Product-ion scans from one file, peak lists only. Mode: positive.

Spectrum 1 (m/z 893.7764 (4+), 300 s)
{301.0386, 1000} {1253.3885, 377} {1079.5085, 349} {1551.8192, 339} {344.1123, 318} {684.0551, 317}

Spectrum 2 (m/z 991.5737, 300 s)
{444.2292, 1000} {756.1396, 905} {756.3820, 785} {780.9000, 775} {426.2125, 755} {756.6436, 574} {781.1526, 556} {707.3547, 518} {543.2928, 504} {745.3761, 486} {780.6606, 484} {702.3526, 481} {858.4535, 470} {755.8845, 453}

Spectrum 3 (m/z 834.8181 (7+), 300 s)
{444.2292, 1000} {858.4625, 881} {608.3068, 768} {745.3761, 766} {426.2125, 750} {543.2928, 686} {700.3587, 633} {756.3755, 610} {707.3547, 574} {756.1299, 514} {646.3016, 466} {941.4341, 426} {1286.6176, 410} {731.3767, 409}

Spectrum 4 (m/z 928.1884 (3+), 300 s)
{197.1285, 1000} {301.0554, 941} {226.1193, 712} {301.0162, 643} {215.1403, 539} {2202.1667, 526} {276.7344, 504} {571.3901, 503} {973.0634, 464} {735.8561, 448} {213.0886, 440} {245.1292, 439} {315.6278, 414}

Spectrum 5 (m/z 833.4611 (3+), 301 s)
{186.1250, 1000} {301.0161, 846} {173.1283, 845} {235.1178, 815} {301.0554, 798} {200.1032, 770} {187.0718, 755} {197.1285, 738} {226.1193, 729} {186.0869, 704} {195.0884, 695} {184.0732, 680} {284.1241, 672} {237.1354, 664}

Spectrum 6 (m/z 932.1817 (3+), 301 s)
{197.1281, 1000} {235.1180, 877} {201.1246, 580} {231.1250, 576} {285.1314, 521} {195.0884, 518} {444.2280, 504} {240.1357, 499} {249.0987, 491} {324.1446, 469} {274.1238, 454} {237.1377, 445} {254.1505, 432} {225.0971, 415}

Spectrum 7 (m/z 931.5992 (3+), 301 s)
{301.0218, 1000} {197.1285, 742} {235.1178, 735} {201.1220, 539} {195.0884, 528} {240.1351, 519} {254.1505, 482} {948.4814, 406} {217.1117, 389} {301.0610, 385} {199.1072, 375} {231.1250, 370} {198.0887, 362} {492.7061, 360}

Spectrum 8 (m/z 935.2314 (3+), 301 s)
{197.1281, 1000} {235.1183, 802} {240.1347, 606} {254.1505, 532} {201.1251, 493} {301.0274, 470} {195.0884, 456} {231.1250, 452} {324.1455, 429} {237.1354, 409} {342.1540, 387} {209.1406, 350} {267.1090, 331} {226.1193, 320}

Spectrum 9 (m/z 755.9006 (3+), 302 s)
{184.0732, 1000} {301.0330, 948} {169.1344, 771} {186.1223, 575} {173.1283, 564} {235.1178, 508} {171.1114, 438} {237.1354, 433} {197.1255, 395} {260.1437, 381} {444.2299, 375} {186.0869, 358} {231.0986, 344} {240.1350, 330}

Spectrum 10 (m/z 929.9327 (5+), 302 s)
{1802.6034, 1000} {546.2549, 876} {410.4097, 843} {597.6263, 775}

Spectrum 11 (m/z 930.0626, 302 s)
{925.2122, 1000} {879.4321, 921} {537.6547, 820}

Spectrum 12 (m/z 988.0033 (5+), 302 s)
{4722.3892, 1000} {949.4544, 944} {731.3768, 905} {876.4442, 888} {574.2306, 844} {346.1151, 790}

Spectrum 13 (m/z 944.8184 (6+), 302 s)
{1222.7144, 1000} {1216.3140, 865} {1246.6042, 849} {1183.6094, 827} {821.5617, 693} {700.3389, 645}

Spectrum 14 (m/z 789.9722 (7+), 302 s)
{2771.1973, 1000} {5118.8315, 888} {419.5659, 821} {1080.8042, 808} {2269.4568, 712}

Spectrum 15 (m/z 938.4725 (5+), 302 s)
{444.2199, 1000} {426.2126, 799} {1101.8964, 717} {959.1700, 631} {445.2267, 621} {678.6710, 609} {383.6757, 553} {1045.5315, 552} {900.4346, 541} {4504.8105, 534} {473.2273, 530} {798.3776, 521} {324.1456, 501} {361.6541, 496}

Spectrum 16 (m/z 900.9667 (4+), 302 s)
{737.3843, 1000} {315.1286, 778} {850.4636, 712} {963.5538, 571} {866.3925, 528} {1034.5854, 528} {278.1134, 510} {857.4016, 463} {331.2325, 443} {1032.9797, 408} {947.9173, 400} {1033.9784, 400} {964.5499, 374} {851.4762, 369}

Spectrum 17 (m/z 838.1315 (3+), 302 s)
{301.0498, 1000} {200.1032, 828} {173.1283, 562} {240.1350, 561} {268.2279, 538} {284.1241, 523} {226.1193, 504} {186.1223, 493} {173.0916, 487} {235.1178, 467} {339.2645, 444} {1120.5854, 430} {355.1572, 417} {201.1251, 408}

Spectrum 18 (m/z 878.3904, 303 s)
{621.7485, 1000}

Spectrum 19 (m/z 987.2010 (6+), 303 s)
{501.1850, 1000} {572.2122, 936} {643.2610, 844} {1335.9496, 621} {1638.5724, 539} {3376.5393, 529} {3866.6987, 507}

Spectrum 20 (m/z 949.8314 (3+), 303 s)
{301.0386, 1000} {197.1285, 430} {1675.1306, 328} {235.1217, 325} {215.1403, 324} {523.3586, 303} {2467.2051, 287} {741.3944, 280} {301.0050, 278} {902.1483, 274} {201.1220, 273} {826.6409, 262} {294.1719, 245} {361.9348, 233}

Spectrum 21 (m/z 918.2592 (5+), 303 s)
{2307.4141, 1000} {1701.6428, 983} {1176.8195, 871} {896.1570, 858} {540.3818, 827} {3845.1079, 794} {548.0685, 717} {534.6827, 703}

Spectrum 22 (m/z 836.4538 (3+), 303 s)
{301.0386, 1000} {197.1285, 910} {186.1250, 894} {173.1283, 669} {186.0869, 662} {235.1178, 522} {240.1350, 517} {218.1145, 504} {237.1354, 482} {231.1250, 473} {221.1015, 427} {342.1540, 421} {201.1220, 419} {195.0884, 404}

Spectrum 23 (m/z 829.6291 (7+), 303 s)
{4141.7681, 1000} {2213.0793, 822} {911.4996, 791}

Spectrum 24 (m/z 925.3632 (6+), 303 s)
{499.3592, 1000} {4265.5117, 722} {1040.7573, 638} {1111.5400, 632} {4196.0918, 617} {753.9474, 615} {1136.2106, 594} {4180.9595, 583}

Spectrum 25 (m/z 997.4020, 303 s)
{780.8950, 1000} {467.2614, 919} {473.3489, 907} {454.1528, 876} {679.3358, 874}

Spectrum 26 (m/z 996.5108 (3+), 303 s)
{301.0274, 1000} {226.1193, 516} {217.1323, 492} {240.1351, 365} {227.1044, 344} {213.0886, 339} {245.1292, 333} {258.1465, 305} {215.1403, 295} {237.1355, 292} {242.1895, 286} {2080.0271, 277} {209.1406, 273} {1887.0420, 272}

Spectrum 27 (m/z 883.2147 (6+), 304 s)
{608.3229, 1000} {1387.2860, 760} {731.1221, 757} {426.2126, 749} {1289.5953, 729} {797.3856, 708} {608.8063, 704} {1171.5930, 685} {554.2776, 672} {759.8713, 657} {745.3762, 646} {1139.5894, 646} {746.3821, 637} {858.4536, 633}

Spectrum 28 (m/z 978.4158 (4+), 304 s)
{301.0162, 1000} {301.0555, 856} {1018.6255, 593} {551.5699, 454} {506.2459, 429}

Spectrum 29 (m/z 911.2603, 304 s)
{625.8293, 1000} {450.6100, 983}

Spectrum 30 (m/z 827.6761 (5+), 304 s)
{301.0218, 1000} {3454.5325, 393} {395.6217, 341} {850.4902, 302} {859.8053, 293} {375.3116, 291} {676.8337, 283}

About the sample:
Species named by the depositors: Rattus norvegicus
Mass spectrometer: Thermo Q Exactive HF-X Orbitrap
Method: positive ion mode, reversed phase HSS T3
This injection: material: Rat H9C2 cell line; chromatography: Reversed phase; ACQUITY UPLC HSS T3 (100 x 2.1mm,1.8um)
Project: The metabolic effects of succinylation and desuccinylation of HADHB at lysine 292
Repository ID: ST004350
